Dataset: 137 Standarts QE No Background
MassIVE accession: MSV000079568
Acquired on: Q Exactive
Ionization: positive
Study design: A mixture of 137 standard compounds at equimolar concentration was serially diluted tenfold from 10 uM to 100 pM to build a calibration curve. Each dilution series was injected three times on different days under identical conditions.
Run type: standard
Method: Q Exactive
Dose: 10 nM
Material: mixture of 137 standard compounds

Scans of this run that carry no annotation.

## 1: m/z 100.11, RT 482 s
```
[76.9336,2]
[79.9974,3]
[82.0736,2]
[83.0862,73]
[88.0049,45]
[89.0026,100]
[97.0100,12]
[98.0079,37]
[100.1127,26]
```

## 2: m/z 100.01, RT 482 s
```
[78.9997,3]
[79.9974,6]
[82.0738,7]
[83.0862,73]
[88.0049,100]
[89.0026,90]
[97.0101,42]
[98.0077,27]
```

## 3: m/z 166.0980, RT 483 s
```
[84.0450,4]
[115.9644,25]
[116.9726,4]
[120.0808,2]
[124.0872,100]
[125.0712,7]
[142.9672,30]
[166.0976,58]
```

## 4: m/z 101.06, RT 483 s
```
[76.9338,3]
[77.9180,2]
[83.0498,100]
[84.0897,13]
[89.0026,63]
[90.0012,26]
[98.0078,34]
[99.0066,10]
[101.0605,49]
```

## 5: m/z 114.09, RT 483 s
```
[79.0549,4]
[90.9483,85]
[91.0013,6]
[91.0579,2]
[96.0813,2]
[108.9587,5]
[114.0918,100]
```

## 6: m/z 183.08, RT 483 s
```
[90.9483,5]
[97.9694,5]
[102.9487,5]
[105.0340,100]
[113.9641,81]
[130.9662,2]
[131.9745,14]
[132.9588,4]
[137.9643,5]
[141.9588,28]
[155.9750,17]
[159.9692,13]
[177.9566,10]
[183.0808,34]
```

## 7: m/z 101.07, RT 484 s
```
[83.0498,90]
[83.0862,3]
[84.0816,3]
[84.0896,10]
[89.0026,62]
[90.0013,26]
[98.0078,24]
[99.0064,3]
[101.0715,100]
```

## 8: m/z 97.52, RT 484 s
```
[77.0018,12]
[80.0499,6]
[86.0070,100]
[95.8943,5]
```

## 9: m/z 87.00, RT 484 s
```
[77.9993,89]
[85.0075,100]
```

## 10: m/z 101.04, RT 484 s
```
[75.0908,2]
[83.0498,100]
[83.0866,2]
[84.0897,6]
[89.0026,61]
[90.0014,28]
[98.0076,22]
[99.0066,9]
```

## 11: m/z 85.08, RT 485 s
```
[85.0292,8]
[85.0403,45]
[85.0656,14]
[85.0767,100]
```

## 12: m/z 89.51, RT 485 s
```
[75.4968,5]
[77.9995,29]
[87.0047,100]
[87.5059,3]
```

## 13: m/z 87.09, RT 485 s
```
[85.0075,3]
[85.0948,1]
[87.0924,100]
```

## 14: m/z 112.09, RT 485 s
```
[79.9973,6]
[88.0049,4]
[88.9530,5]
[89.0026,100]
[95.0611,4]
[98.0078,40]
[112.0874,49]
```

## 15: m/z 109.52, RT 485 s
```
[77.0018,2]
[77.9994,24]
[85.0076,2]
[86.0070,6]
[87.0047,100]
[90.9482,4]
[96.0098,6]
```

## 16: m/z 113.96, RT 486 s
```
[79.0550,4]
[90.9483,100]
[91.0014,7]
[91.0580,3]
[96.0815,8]
[97.0656,2]
[97.0764,3]
[108.9586,3]
```

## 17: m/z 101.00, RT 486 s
```
[79.9975,6]
[83.0498,100]
[84.0896,10]
[89.0026,96]
[90.0013,19]
[98.0078,26]
```

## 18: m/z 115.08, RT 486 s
```
[79.0550,9]
[90.9483,6]
[91.9486,5]
[97.0654,100]
```

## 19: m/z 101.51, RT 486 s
```
[83.0498,100]
[84.0895,6]
[90.0013,65]
[99.0066,27]
```

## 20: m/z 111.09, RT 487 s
```
[78.9995,6]
[88.0049,100]
[93.0704,2]
[97.0101,34]
[111.0921,22]
```

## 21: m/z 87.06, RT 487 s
```
[85.0075,100]
```

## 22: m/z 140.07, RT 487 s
```
[97.0768,2]
[98.0720,25]
[98.9617,7]
[99.0560,9]
[111.9688,18]
[114.0895,4]
[116.9724,63]
[122.0716,13]
[126.9669,2]
[140.0684,100]
```

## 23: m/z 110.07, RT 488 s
```
[77.9994,27]
[85.0075,3]
[87.0047,100]
[90.9484,4]
[96.0098,6]
[110.0717,37]
```

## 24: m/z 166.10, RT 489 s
```
[84.0450,6]
[115.9645,12]
[116.9725,6]
[124.0873,100]
[125.0713,9]
[138.0812,6]
[142.9670,26]
[166.0978,52]
```

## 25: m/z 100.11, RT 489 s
```
[76.9336,3]
[79.9973,3]
[82.0740,3]
[83.0862,77]
[88.0049,34]
[89.0026,100]
[97.0098,11]
[98.0078,34]
[100.1126,29]
```

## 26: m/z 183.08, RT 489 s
```
[90.9484,5]
[97.9695,4]
[102.9488,5]
[105.0340,100]
[113.9641,60]
[131.9745,12]
[137.9644,4]
[141.9588,29]
[155.9750,17]
[159.9465,2]
[159.9693,10]
[177.9568,11]
[183.0809,30]
```

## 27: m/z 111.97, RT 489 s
```
[79.9973,8]
[85.0768,4]
[88.0050,8]
[88.9531,5]
[89.0026,100]
[95.0609,4]
[98.0079,36]
```

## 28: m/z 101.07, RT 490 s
```
[75.9078,2]
[83.0498,68]
[84.0453,2]
[84.0816,3]
[84.0898,9]
[89.0027,45]
[90.0014,14]
[98.0078,14]
[99.0068,3]
[101.0715,100]
```

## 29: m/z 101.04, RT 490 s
```
[83.0498,100]
[84.0447,3]
[84.0814,3]
[84.0895,7]
[89.0026,75]
[90.0014,34]
[98.0080,25]
[99.0066,15]
```

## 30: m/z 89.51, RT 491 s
```
[75.4968,7]
[77.9995,29]
[87.0047,100]
[87.5064,2]
```

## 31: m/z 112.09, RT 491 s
```
[79.9973,4]
[85.0769,4]
[88.0051,4]
[88.9531,5]
[89.0026,100]
[95.0610,4]
[98.0078,37]
[112.0875,60]
```

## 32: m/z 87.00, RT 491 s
```
[87.0048,3]
[87.0448,22]
[87.0559,31]
[87.0923,100]
```

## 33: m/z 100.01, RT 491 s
```
[78.9996,6]
[82.0737,5]
[83.0862,81]
[85.0403,2]
[88.0049,100]
[89.0026,72]
[97.0102,32]
[98.0078,31]
```

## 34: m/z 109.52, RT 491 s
```
[77.9994,28]
[86.0069,6]
[87.0047,100]
[90.9483,3]
[96.0099,6]
```

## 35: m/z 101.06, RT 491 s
```
[79.9976,3]
[83.0499,100]
[84.0452,3]
[84.0818,5]
[84.0894,6]
[86.8630,2]
[89.0027,76]
[90.0013,30]
[98.0081,29]
[99.0066,13]
[101.0609,47]
```

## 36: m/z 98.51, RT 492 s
```
[77.9995,14]
[81.0707,5]
[87.0047,100]
[90.9483,5]
[96.0100,8]
```

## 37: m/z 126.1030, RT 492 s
```
[82.0660,5]
[83.0613,10]
[84.0564,5]
[84.0815,4]
[84.9606,3]
[85.0766,35]
[86.0845,4]
[96.0815,4]
[102.9484,5]
[103.1246,2]
[109.0764,36]
[126.1028,100]
```

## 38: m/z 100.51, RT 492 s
```
[79.9973,6]
[83.0498,22]
[83.0862,36]
[85.0402,3]
[89.0026,100]
[98.0077,33]
```

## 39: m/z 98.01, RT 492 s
```
[77.9994,15]
[81.0456,2]
[86.0071,6]
[87.0047,100]
[90.9482,11]
[96.0100,10]
```

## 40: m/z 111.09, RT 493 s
```
[78.9995,5]
[88.0049,100]
[97.0101,30]
[111.0921,31]
```

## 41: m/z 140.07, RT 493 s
```
[98.0718,51]
[98.9619,5]
[99.0558,9]
[99.0918,4]
[111.9689,19]
[112.0871,3]
[114.0897,3]
[116.9723,78]
[122.0715,25]
[123.0551,3]
[123.0918,3]
[129.9790,3]
[136.8724,2]
[140.0683,100]
```

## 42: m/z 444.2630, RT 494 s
```
[88.0216,3]
[103.0759,100]
[147.1017,21]
[221.0848,3]
[239.0954,17]
[308.6787,3]
[374.8193,3]
```

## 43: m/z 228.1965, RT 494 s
```
[81.0705,16]
[83.0862,69]
[95.0862,100]
[97.1017,19]
[109.1016,64]
[111.0808,13]
[175.1483,40]
[193.1585,11]
[211.1694,12]
```

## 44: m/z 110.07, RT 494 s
```
[77.9995,17]
[87.0047,100]
[90.9482,3]
[96.0099,8]
[110.0718,36]
```

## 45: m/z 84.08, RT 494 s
```
[78.7234,100]
```

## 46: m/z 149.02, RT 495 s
```
[93.0702,1]
[105.0341,1]
[107.0494,1]
[107.0606,1]
[108.0563,1]
[121.0288,15]
[121.1014,2]
[121.9666,3]
[122.0717,3]
[131.0489,1]
[149.0235,100]
```

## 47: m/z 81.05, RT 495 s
```
[79.0549,100]
[81.0535,47]
```

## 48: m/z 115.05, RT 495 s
```
[79.0548,5]
[82.0531,7]
[90.9481,10]
[91.9486,7]
[95.9684,4]
[97.0653,100]
[97.0765,21]
[115.0504,8]
```

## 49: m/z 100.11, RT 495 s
```
[76.9335,2]
[79.9974,5]
[82.0740,3]
[83.0862,86]
[85.0405,3]
[88.0049,41]
[89.0026,100]
[97.0100,12]
[98.0078,39]
[100.1126,32]
```

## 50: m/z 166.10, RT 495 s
```
[84.0452,6]
[115.9644,14]
[124.0872,100]
[125.0712,7]
[138.0813,3]
[142.9671,25]
[166.0977,59]
```

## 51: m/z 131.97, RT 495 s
```
[78.9996,5]
[86.0972,51]
[88.0049,100]
[89.0026,52]
[90.9038,70]
[95.0310,5]
[97.0101,58]
[98.0079,22]
[103.9561,9]
[113.9642,10]
[115.9648,10]
[121.9664,91]
```

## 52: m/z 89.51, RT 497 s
```
[75.4968,6]
[77.9995,27]
[87.0047,100]
[87.5062,4]
```

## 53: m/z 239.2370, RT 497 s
```
[81.0706,62]
[83.0862,47]
[85.1019,67]
[95.0861,100]
[97.1016,21]
[109.1015,41]
[123.1171,14]
[137.1330,3]
[151.1482,3]
```

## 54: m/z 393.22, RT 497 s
```
[149.0235,8]
[150.0269,8]
[151.0285,4]
[307.1356,6]
[309.1512,28]
[311.1665,21]
[327.1621,16]
[329.1774,100]
[347.1881,33]
```

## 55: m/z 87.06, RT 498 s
```
[77.9995,98]
[84.1162,100]
```

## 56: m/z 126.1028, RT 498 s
```
[75.0585,2]
[81.0457,3]
[82.0659,12]
[83.0611,9]
[84.0564,3]
[84.0690,2]
[84.0814,3]
[85.0399,2]
[85.0767,26]
[86.0846,7]
[96.0815,3]
[98.0718,3]
[99.0922,6]
[102.9491,1]
[109.0766,37]
[115.9645,1]
[126.1029,100]
```

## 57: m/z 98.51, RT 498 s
```
[77.9995,17]
[81.0706,5]
[87.0047,100]
[90.9483,9]
[96.0100,7]
```

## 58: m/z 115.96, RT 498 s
```
[75.0269,16]
[79.9024,5]
[88.0768,8]
[91.1075,6]
[92.9487,100]
[93.0373,38]
```

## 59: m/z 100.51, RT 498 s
```
[79.9976,6]
[83.0499,21]
[83.0862,35]
[85.0401,5]
[88.0050,3]
[89.0026,100]
[98.0079,42]
```

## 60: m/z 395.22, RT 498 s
```
[116.9725,22]
[145.0157,21]
[158.9953,50]
[173.0109,93]
[174.9902,62]
[177.0057,55]
[181.0522,21]
[187.0270,36]
[189.0058,100]
[191.0214,32]
[195.0689,20]
[199.0264,21]
[203.0217,31]
[209.0835,28]
[313.1673,52]
[331.1792,92]
[349.1891,38]
[349.2359,22]
```
